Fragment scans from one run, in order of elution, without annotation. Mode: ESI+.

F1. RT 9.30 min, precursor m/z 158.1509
- mass=136.0200 relInt=40
- mass=158.1548 relInt=999

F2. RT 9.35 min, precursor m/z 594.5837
- mass=115.1133 relInt=136
- mass=119.9592 relInt=81
- mass=185.1297 relInt=128
- mass=206.0170 relInt=109
- mass=228.1309 relInt=85
- mass=282.2400 relInt=89
- mass=291.2098 relInt=119
- mass=301.9999 relInt=105
- mass=309.3286 relInt=463
- mass=310.3113 relInt=999
- mass=311.3236 relInt=336
- mass=320.9583 relInt=112
- mass=327.3356 relInt=340
- mass=407.2052 relInt=83
- mass=505.8576 relInt=148
- mass=548.0289 relInt=84
- mass=576.5602 relInt=168
- mass=578.1247 relInt=89

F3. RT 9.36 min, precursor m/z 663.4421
- mass=224.9685 relInt=133
- mass=231.2429 relInt=118
- mass=278.0400 relInt=112
- mass=327.0829 relInt=439
- mass=383.1385 relInt=999
- mass=385.1519 relInt=189
- mass=439.1999 relInt=599
- mass=461.2556 relInt=176
- mass=495.2624 relInt=758
- mass=496.2654 relInt=166
- mass=551.3223 relInt=668
- mass=552.3192 relInt=363
- mass=570.2534 relInt=153
- mass=607.3853 relInt=247
- mass=607.4178 relInt=220
- mass=617.4792 relInt=124
- mass=620.0396 relInt=124
- mass=660.6001 relInt=116

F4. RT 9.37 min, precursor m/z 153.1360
- mass=100.9354 relInt=290
- mass=133.9286 relInt=902
- mass=137.9230 relInt=999

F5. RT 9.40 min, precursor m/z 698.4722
- mass=115.1068 relInt=244
- mass=117.0907 relInt=521
- mass=159.1416 relInt=249
- mass=173.1569 relInt=833
- mass=174.1561 relInt=445
- mass=301.2180 relInt=186
- mass=313.1941 relInt=221
- mass=407.3178 relInt=242
- mass=429.2799 relInt=302
- mass=433.2566 relInt=264
- mass=491.3962 relInt=199
- mass=505.3289 relInt=347
- mass=549.4853 relInt=189
- mass=677.5838 relInt=226
- mass=691.2527 relInt=201
- mass=695.9938 relInt=501
- mass=696.5131 relInt=999
- mass=696.5994 relInt=242

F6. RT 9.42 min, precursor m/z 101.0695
- mass=91.5045 relInt=197
- mass=96.3658 relInt=43
- mass=101.0713 relInt=999

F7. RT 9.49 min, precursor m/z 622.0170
- mass=115.1118 relInt=657
- mass=185.1076 relInt=461
- mass=189.9493 relInt=468
- mass=214.1553 relInt=489
- mass=228.1181 relInt=999
- mass=262.2567 relInt=461
- mass=285.9432 relInt=398
- mass=289.9494 relInt=587
- mass=290.9251 relInt=594
- mass=304.0426 relInt=678
- mass=322.7720 relInt=412
- mass=379.9736 relInt=622
- mass=415.9760 relInt=510
- mass=475.9741 relInt=503
- mass=476.0061 relInt=615
- mass=540.0098 relInt=839
- mass=564.5815 relInt=433
- mass=619.5118 relInt=566

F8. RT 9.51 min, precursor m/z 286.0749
- mass=80.9455 relInt=123
- mass=155.0594 relInt=96
- mass=176.8648 relInt=57
- mass=228.0833 relInt=72
- mass=228.1208 relInt=999
- mass=243.8849 relInt=74
- mass=267.1734 relInt=40
- mass=284.2324 relInt=104
- mass=284.2927 relInt=37
- mass=284.3378 relInt=66

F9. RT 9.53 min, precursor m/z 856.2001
- mass=99.0800 relInt=293
- mass=287.0360 relInt=217
- mass=343.9821 relInt=283
- mass=356.0651 relInt=318
- mass=438.2638 relInt=258
- mass=505.3315 relInt=339
- mass=537.8563 relInt=269
- mass=548.3434 relInt=244
- mass=560.5386 relInt=217
- mass=679.5107 relInt=223
- mass=687.6552 relInt=209
- mass=751.1590 relInt=223
- mass=811.8060 relInt=328
- mass=811.9173 relInt=255
- mass=819.0748 relInt=265
- mass=853.2598 relInt=293
- mass=853.7501 relInt=279
- mass=856.2097 relInt=999

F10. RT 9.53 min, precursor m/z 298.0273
- mass=184.0023 relInt=528
- mass=188.1286 relInt=346
- mass=206.0470 relInt=515
- mass=230.0284 relInt=515
- mass=242.0418 relInt=691
- mass=254.2858 relInt=352
- mass=258.0377 relInt=452
- mass=260.0376 relInt=653
- mass=262.1519 relInt=666
- mass=268.1652 relInt=414
- mass=278.0147 relInt=101
- mass=278.0541 relInt=471
- mass=280.0635 relInt=999
- mass=282.0622 relInt=509
- mass=296.1221 relInt=377
- mass=296.2902 relInt=791

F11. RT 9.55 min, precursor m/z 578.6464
- mass=131.0716 relInt=333
- mass=173.1349 relInt=342
- mass=207.0971 relInt=457
- mass=228.1169 relInt=999
- mass=256.8075 relInt=352
- mass=265.2802 relInt=404
- mass=282.2804 relInt=846
- mass=296.3427 relInt=476
- mass=298.3450 relInt=309
- mass=300.2922 relInt=733
- mass=318.2883 relInt=319
- mass=327.3809 relInt=932
- mass=381.8731 relInt=352
- mass=464.5199 relInt=438
- mass=523.5973 relInt=399
- mass=527.8967 relInt=323
- mass=564.5391 relInt=442
- mass=575.3748 relInt=333

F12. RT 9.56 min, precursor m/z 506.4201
- mass=99.1245 relInt=218
- mass=127.1519 relInt=224
- mass=141.0176 relInt=258
- mass=183.2144 relInt=999
- mass=184.2082 relInt=261
- mass=228.1255 relInt=279
- mass=229.1249 relInt=244
- mass=263.0427 relInt=224
- mass=265.1838 relInt=488
- mass=266.2019 relInt=284
- mass=301.0623 relInt=233
- mass=317.0091 relInt=224
- mass=349.2189 relInt=233
- mass=402.9828 relInt=221
- mass=447.3983 relInt=221
- mass=459.2197 relInt=235
- mass=467.1875 relInt=284
- mass=469.1953 relInt=410

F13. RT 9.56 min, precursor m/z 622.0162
- mass=101.0969 relInt=759
- mass=173.1499 relInt=638
- mass=194.8875 relInt=999
- mass=227.9218 relInt=592
- mass=228.1334 relInt=527
- mass=244.1074 relInt=749
- mass=254.9350 relInt=712
- mass=260.0382 relInt=629
- mass=289.9420 relInt=878
- mass=345.0022 relInt=814
- mass=375.0001 relInt=731
- mass=379.9640 relInt=925
- mass=381.9701 relInt=500
- mass=415.9373 relInt=721
- mass=476.0273 relInt=500
- mass=477.9884 relInt=518
- mass=507.9997 relInt=620
- mass=618.5994 relInt=684

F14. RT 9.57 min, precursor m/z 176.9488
- mass=135.9283 relInt=999
- mass=136.1309 relInt=44
- mass=153.9441 relInt=96

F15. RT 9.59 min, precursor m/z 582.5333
- mass=231.0067 relInt=154
- mass=264.2685 relInt=497
- mass=282.2810 relInt=476
- mass=283.2867 relInt=172
- mass=299.0693 relInt=204
- mass=300.2851 relInt=403
- mass=310.3252 relInt=158
- mass=413.1049 relInt=169
- mass=528.5108 relInt=181
- mass=538.0357 relInt=174
- mass=538.5321 relInt=367
- mass=546.5245 relInt=293
- mass=564.5384 relInt=327
- mass=565.5437 relInt=241
- mass=579.6584 relInt=999
- mass=579.7495 relInt=176
- mass=580.5889 relInt=202
- mass=580.6836 relInt=442

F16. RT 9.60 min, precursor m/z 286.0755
- mass=136.0391 relInt=78
- mass=137.0774 relInt=21
- mass=188.0439 relInt=22
- mass=191.1432 relInt=58
- mass=203.9858 relInt=59
- mass=215.1269 relInt=75
- mass=228.1219 relInt=999
- mass=229.1279 relInt=45
- mass=234.7746 relInt=48
- mass=261.8994 relInt=114
- mass=263.9845 relInt=72
- mass=267.1315 relInt=57
- mass=284.3304 relInt=171

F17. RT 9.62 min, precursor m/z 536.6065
- mass=124.1212 relInt=27
- mass=146.0945 relInt=24
- mass=244.8099 relInt=24
- mass=274.8027 relInt=52
- mass=281.2723 relInt=23
- mass=282.2774 relInt=112
- mass=284.3293 relInt=44
- mass=299.3079 relInt=58
- mass=318.7893 relInt=37
- mass=331.2260 relInt=23
- mass=453.7878 relInt=47
- mass=453.9957 relInt=23
- mass=471.7898 relInt=34
- mass=489.8044 relInt=41
- mass=490.8098 relInt=32
- mass=513.0053 relInt=37
- mass=534.5873 relInt=45
- mass=536.6125 relInt=999

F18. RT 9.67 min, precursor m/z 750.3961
- mass=157.1239 relInt=34
- mass=158.1293 relInt=29
- mass=170.0592 relInt=36
- mass=228.1267 relInt=33
- mass=254.0429 relInt=31
- mass=332.1428 relInt=48
- mass=387.2057 relInt=59
- mass=551.3831 relInt=32
- mass=631.4277 relInt=30
- mass=693.3468 relInt=87
- mass=694.3350 relInt=65
- mass=695.3447 relInt=57
- mass=709.3831 relInt=999
- mass=710.3835 relInt=424
- mass=711.3771 relInt=501
- mass=712.3799 relInt=182
- mass=748.0228 relInt=31
- mass=748.5768 relInt=35

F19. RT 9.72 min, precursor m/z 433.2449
- mass=137.9272 relInt=58
- mass=163.0692 relInt=34
- mass=178.9985 relInt=110
- mass=210.0430 relInt=29
- mass=210.9871 relInt=87
- mass=228.1209 relInt=999
- mass=229.1286 relInt=61
- mass=285.9991 relInt=66
- mass=320.0077 relInt=91
- mass=408.3133 relInt=61
- mass=431.2889 relInt=82
- mass=431.3276 relInt=67

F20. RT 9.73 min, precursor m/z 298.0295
- mass=106.0623 relInt=172
- mass=157.9749 relInt=351
- mass=188.1234 relInt=268
- mass=188.9907 relInt=253
- mass=204.0168 relInt=277
- mass=214.0341 relInt=205
- mass=215.0542 relInt=256
- mass=231.9924 relInt=178
- mass=234.0462 relInt=262
- mass=249.0750 relInt=181
- mass=254.9724 relInt=419
- mass=255.9662 relInt=288
- mass=260.0519 relInt=232
- mass=262.0567 relInt=916
- mass=263.0520 relInt=214
- mass=280.0703 relInt=791
- mass=296.2979 relInt=586
- mass=298.0327 relInt=999

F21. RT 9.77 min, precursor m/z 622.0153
- mass=117.0949 relInt=795
- mass=127.0979 relInt=435
- mass=225.9322 relInt=462
- mass=228.1212 relInt=999
- mass=234.1812 relInt=618
- mass=240.2359 relInt=496
- mass=269.1647 relInt=584
- mass=272.2295 relInt=537
- mass=274.9879 relInt=747
- mass=331.2202 relInt=489
- mass=343.9836 relInt=489
- mass=413.9763 relInt=503
- mass=415.9587 relInt=544
- mass=428.2873 relInt=578
- mass=504.1920 relInt=537
- mass=563.3940 relInt=496
- mass=602.8027 relInt=462
- mass=619.4957 relInt=523

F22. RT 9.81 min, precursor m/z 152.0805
- mass=133.9232 relInt=839
- mass=152.0794 relInt=999

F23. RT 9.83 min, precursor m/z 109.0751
- mass=79.8734 relInt=55
- mass=109.0787 relInt=999

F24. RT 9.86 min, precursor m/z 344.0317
- mass=138.9077 relInt=162
- mass=155.0633 relInt=155
- mass=172.0467 relInt=284
- mass=181.9053 relInt=45
- mass=182.0938 relInt=130
- mass=217.8706 relInt=159
- mass=228.0645 relInt=132
- mass=228.1187 relInt=999
- mass=229.1162 relInt=351
- mass=229.2195 relInt=140
- mass=230.1199 relInt=177
- mass=297.8922 relInt=127
- mass=342.2005 relInt=150

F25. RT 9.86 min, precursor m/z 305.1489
- mass=80.9453 relInt=672
- mass=131.9315 relInt=999
- mass=192.9763 relInt=592
- mass=209.9416 relInt=734
- mass=212.2356 relInt=734
- mass=233.8709 relInt=345
- mass=248.8692 relInt=469
- mass=258.0788 relInt=540
- mass=270.9565 relInt=478
- mass=305.1522 relInt=716

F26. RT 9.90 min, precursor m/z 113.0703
- mass=83.0606 relInt=463
- mass=113.0699 relInt=999

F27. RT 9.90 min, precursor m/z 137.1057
- mass=101.5509 relInt=183
- mass=108.0787 relInt=999

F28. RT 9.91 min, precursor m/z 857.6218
- mass=106.9664 relInt=99
- mass=137.0645 relInt=145
- mass=254.8179 relInt=103
- mass=256.8193 relInt=131
- mass=266.8526 relInt=84
- mass=318.7727 relInt=86
- mass=560.3787 relInt=112
- mass=570.8166 relInt=136
- mass=655.9185 relInt=99
- mass=687.8878 relInt=92
- mass=725.9899 relInt=86
- mass=727.1450 relInt=107
- mass=756.5167 relInt=117
- mass=773.4741 relInt=109
- mass=853.9506 relInt=106
- mass=855.1931 relInt=98
- mass=855.2720 relInt=93
- mass=857.6295 relInt=999

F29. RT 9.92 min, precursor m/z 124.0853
- mass=107.0621 relInt=16
- mass=124.0879 relInt=999

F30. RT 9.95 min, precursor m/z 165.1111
- mass=108.0629 relInt=21
- mass=122.9689 relInt=8
- mass=123.0961 relInt=28
- mass=124.0743 relInt=26
- mass=124.0992 relInt=44
- mass=124.9576 relInt=30
- mass=125.0814 relInt=28
- mass=131.9667 relInt=34
- mass=138.0917 relInt=46
- mass=148.0835 relInt=57
- mass=165.1136 relInt=999

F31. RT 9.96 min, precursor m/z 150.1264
- mass=82.9468 relInt=115
- mass=90.9272 relInt=26
- mass=109.0787 relInt=155
- mass=124.0794 relInt=90
- mass=132.0068 relInt=130
- mass=132.9555 relInt=80
- mass=133.0766 relInt=147
- mass=134.0761 relInt=97
- mass=134.9656 relInt=68
- mass=140.9574 relInt=112
- mass=147.9932 relInt=81
- mass=150.1302 relInt=999

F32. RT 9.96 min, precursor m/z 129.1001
- mass=88.0763 relInt=325
- mass=96.9923 relInt=56
- mass=117.9822 relInt=253
- mass=118.9679 relInt=306
- mass=129.1026 relInt=999

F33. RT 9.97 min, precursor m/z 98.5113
- mass=77.9989 relInt=537
- mass=79.0019 relInt=999
- mass=83.9989 relInt=514
- mass=87.0012 relInt=528
- mass=88.0039 relInt=233
- mass=88.1203 relInt=105
- mass=97.0079 relInt=452

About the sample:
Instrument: maXis
Preparation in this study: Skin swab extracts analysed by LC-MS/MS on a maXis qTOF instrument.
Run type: pooled QC
Data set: skin swabs
Keywords: skin swabs, lesions
